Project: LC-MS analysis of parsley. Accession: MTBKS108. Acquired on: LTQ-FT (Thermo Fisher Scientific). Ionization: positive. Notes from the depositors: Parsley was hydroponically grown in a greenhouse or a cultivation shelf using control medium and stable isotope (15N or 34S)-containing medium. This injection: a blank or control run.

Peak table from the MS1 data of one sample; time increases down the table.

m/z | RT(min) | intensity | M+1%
998.2913 | 103.86 | 8.4e3 | 62
461.3605 | 103.86 | 6.9e3 | -
441.9957 | 103.86 | 6.9e3 | -
450.3211 | 103.86 | 6.9e3 | -
714.5525 | 103.86 | 6.5e3 | -
656.5465 | 103.86 | 6.4e3 | -
539.2833 | 103.86 | 6.2e3 | -
682.5994 | 103.86 | 6.0e3 | -
614.3387 | 103.86 | 5.2e3 | -
514.4468 | 103.86 | 4.8e3 | -
350.2174 | 103.86 | 4.7e3 | -
611.3043 | 103.86 | 4.7e3 | -
480.7058 | 103.90 | 7.9e3 | -
672.5058 | 103.90 | 7.7e3 | -
334.8521 | 103.90 | 6.6e3 | -
747.8673 | 103.90 | 6.0e3 | -
548.3431 | 103.90 | 5.9e3 | -
728.6050 | 103.90 | 5.8e3 | -
591.3001 | 103.90 | 5.1e3 | -
485.2721 | 103.90 | 5.0e3 | -
442.0011 | 103.93 | 1.1e4 | -
789.2650 | 103.93 | 7.2e3 | -
542.3177 | 103.93 | 6.4e3 | -
563.5413 | 103.93 | 5.2e3 | -
381.0514 | 103.97 | 9.5e3 | -
586.4683 | 103.97 | 8.1e3 | -
504.3174 | 103.97 | 7.5e3 | -
714.5897 | 103.97 | 6.1e3 | -
726.5883 | 103.97 | 5.7e3 | -
647.5220 | 103.97 | 4.9e3 | -
520.2126 | 104.00 | 5.7e3 | -
594.3491 | 104.00 | 5.3e3 | -
544.4212 | 104.00 | 5.1e3 | -
425.0121 | 104.04 | 8.8e3 | -
700.5371 | 104.04 | 7.0e3 | -
390.2489 | 104.04 | 6.5e3 | -
488.2857 | 104.04 | 6.4e3 | -
526.4835 | 104.04 | 6.3e3 | -
510.4908 | 104.04 | 6.1e3 | -
552.3015 | 104.04 | 5.5e3 | -
559.0165 | 104.04 | 5.2e3 | -
1004.5406 | 104.07 | 1.1e4 | -
356.4632 | 104.07 | 9.8e3 | -
403.1944 | 104.07 | 9.5e3 | -
502.2862 | 104.07 | 9.3e3 | -
920.8353 | 104.07 | 9.2e3 | -
654.5682 | 104.07 | 7.1e3 | -
656.5831 | 104.07 | 6.8e3 | -
615.3352 | 104.07 | 5.4e3 | -
334.8563 | 104.11 | 9.1e3 | -
584.4531 | 104.11 | 6.0e3 | -
742.5836 | 104.11 | 5.8e3 | -
480.1720 | 104.11 | 5.3e3 | -
556.2966 | 104.11 | 5.3e3 | -
852.2490 | 104.14 | 7.5e3 | -
636.3600 | 104.14 | 5.9e3 | -
602.3391 | 104.14 | 5.9e3 | -
287.1620 | 104.14 | 5.5e3 | -
482.4572 | 104.18 | 1.1e4 | -
278.2480 | 104.18 | 9.3e3 | -
376.2332 | 104.18 | 8.9e3 | -
502.2761 | 104.18 | 8.7e3 | -
504.2811 | 104.18 | 7.5e3 | -
626.4998 | 104.18 | 7.0e3 | -
552.3386 | 104.18 | 7.0e3 | -
390.2124 | 104.18 | 6.7e3 | -
610.5410 | 104.18 | 5.9e3 | -
716.5537 | 104.18 | 5.7e3 | -
628.4791 | 104.18 | 5.7e3 | -
469.2412 | 104.18 | 5.3e3 | -
620.3276 | 104.18 | 5.1e3 | -
793.4442 | 104.21 | 8.4e3 | -
559.4515 | 104.21 | 7.6e3 | -
461.2357 | 104.21 | 6.3e3 | -
526.3220 | 104.21 | 6.0e3 | -
561.4134 | 104.21 | 5.6e3 | -
404.2646 | 104.21 | 5.4e3 | -
557.2939 | 104.25 | 1.0e4 | -
628.5158 | 104.25 | 9.9e3 | -
356.4578 | 104.25 | 9.7e3 | -
920.8186 | 104.25 | 9.0e3 | -
381.0390 | 104.25 | 9.0e3 | -
624.3598 | 104.25 | 7.2e3 | -
404.2279 | 104.25 | 6.4e3 | -
329.1571 | 104.25 | 6.1e3 | -
571.3103 | 104.25 | 5.6e3 | -
566.3539 | 104.25 | 5.3e3 | -
674.5215 | 104.25 | 4.7e3 | -
789.2833 | 104.28 | 1.0e4 | -
334.8603 | 104.28 | 8.2e3 | -
496.4728 | 104.28 | 7.7e3 | -
539.2828 | 104.28 | 6.7e3 | -
521.0923 | 104.28 | 6.5e3 | -
562.3591 | 104.28 | 6.0e3 | -
631.3309 | 104.28 | 5.7e3 | -
500.2704 | 104.28 | 5.5e3 | -
190.5245 | 104.28 | 4.7e3 | -
672.5267 | 104.32 | 1.0e4 | -
487.4126 | 104.32 | 8.4e3 | -
529.2626 | 104.32 | 8.3e3 | -
520.3123 | 104.32 | 8.2e3 | -
479.8512 | 104.32 | 7.9e3 | -
591.4228 | 104.32 | 7.7e3 | -
315.7273 | 104.32 | 6.9e3 | -
712.6097 | 104.32 | 6.8e3 | -
448.5402 | 104.32 | 6.4e3 | -
714.5174 | 104.32 | 6.0e3 | -
554.4785 | 104.32 | 5.7e3 | -
559.8870 | 104.32 | 5.5e3 | -
418.2439 | 104.32 | 5.4e3 | -
526.2864 | 104.32 | 5.0e3 | -
409.2799 | 104.35 | 1.1e4 | -
381.0540 | 104.35 | 1.1e4 | -
789.3047 | 104.35 | 9.4e3 | -
249.2061 | 104.35 | 8.3e3 | -
427.2305 | 104.35 | 6.8e3 | -
474.2700 | 104.35 | 6.7e3 | -
399.1990 | 104.35 | 6.6e3 | -
496.2756 | 104.35 | 6.4e3 | -
710.5934 | 104.35 | 5.2e3 | -
786.6460 | 104.35 | 4.8e3 | -
422.2389 | 104.39 | 7.7e3 | -
642.5676 | 104.39 | 7.3e3 | -
686.5576 | 104.39 | 7.2e3 | -
519.3374 | 104.39 | 6.7e3 | -
439.2304 | 104.39 | 6.5e3 | -
644.5104 | 104.39 | 6.2e3 | -
531.4391 | 104.39 | 6.2e3 | -
587.3044 | 104.39 | 6.1e3 | -
613.3201 | 104.39 | 6.0e3 | -
686.5212 | 104.39 | 5.8e3 | -
554.3173 | 104.39 | 5.1e3 | -
612.5573 | 104.42 | 7.0e3 | -
555.2782 | 104.42 | 6.2e3 | -
728.5684 | 104.42 | 5.9e3 | -
658.4904 | 104.42 | 5.1e3 | -
537.2680 | 104.42 | 4.9e3 | -
413.1782 | 104.42 | 4.9e3 | -
512.2721 | 104.42 | 4.8e3 | -
604.3696 | 104.42 | 4.8e3 | -
411.1996 | 104.42 | 4.7e3 | -
381.0580 | 104.45 | 1.0e4 | -
336.2018 | 104.45 | 8.7e3 | -
334.8697 | 104.45 | 8.7e3 | -
387.1990 | 104.45 | 7.3e3 | -
541.2989 | 104.45 | 7.2e3 | -
1112.7295 | 104.45 | 7.1e3 | -
633.4706 | 104.45 | 6.8e3 | -
495.2566 | 104.45 | 5.6e3 | -
756.5984 | 104.45 | 5.2e3 | -
249.2061 | 104.49 | 1.0e4 | -
476.2858 | 104.49 | 8.9e3 | -
628.5007 | 104.49 | 8.6e3 | -
668.5468 | 104.49 | 7.3e3 | -
514.4470 | 104.49 | 6.0e3 | -
638.5729 | 104.49 | 5.8e3 | -
378.2124 | 104.49 | 5.5e3 | -
672.5782 | 104.49 | 5.3e3 | -
696.6146 | 104.49 | 5.1e3 | -
667.6081 | 104.52 | 7.8e3 | -
548.3432 | 104.52 | 6.3e3 | -
619.4530 | 104.52 | 6.2e3 | -
562.5126 | 104.52 | 6.2e3 | -
477.2308 | 104.52 | 6.0e3 | -
425.0190 | 104.52 | 5.4e3 | -
390.2126 | 104.52 | 5.3e3 | -
654.5307 | 104.52 | 4.9e3 | -
497.2724 | 104.52 | 4.8e3 | -
452.2496 | 104.56 | 6.6e3 | -
572.4894 | 104.56 | 6.2e3 | -
457.2049 | 104.56 | 6.1e3 | -
450.7876 | 104.56 | 6.0e3 | -
777.2333 | 104.56 | 5.9e3 | -
556.4947 | 104.56 | 5.4e3 | -
356.4750 | 104.59 | 9.6e3 | -
334.8716 | 104.59 | 8.1e3 | -
668.5832 | 104.59 | 6.0e3 | -
518.0909 | 104.59 | 6.0e3 | 96
714.5537 | 104.59 | 5.8e3 | -
589.2836 | 104.59 | 5.6e3 | -
702.5519 | 104.59 | 5.4e3 | -
591.4231 | 104.59 | 5.2e3 | -
658.5259 | 104.59 | 4.9e3 | -
442.0306 | 104.63 | 1.1e4 | -
616.4801 | 104.63 | 6.5e3 | -
520.9671 | 104.63 | 6.5e3 | -
578.3176 | 104.63 | 6.3e3 | -
572.4528 | 104.63 | 5.6e3 | -
600.4480 | 104.63 | 5.4e3 | -
474.3066 | 104.63 | 4.8e3 | -
502.2931 | 104.66 | 1.0e4 | -
334.8664 | 104.66 | 9.9e3 | -
584.4737 | 104.66 | 9.8e3 | -
415.1941 | 104.66 | 8.0e3 | -
315.7319 | 104.66 | 7.3e3 | -
522.3280 | 104.66 | 7.0e3 | -
479.8502 | 104.66 | 6.6e3 | -
620.3650 | 104.66 | 6.1e3 | -
534.3280 | 104.66 | 6.0e3 | -
529.2624 | 104.66 | 5.9e3 | -
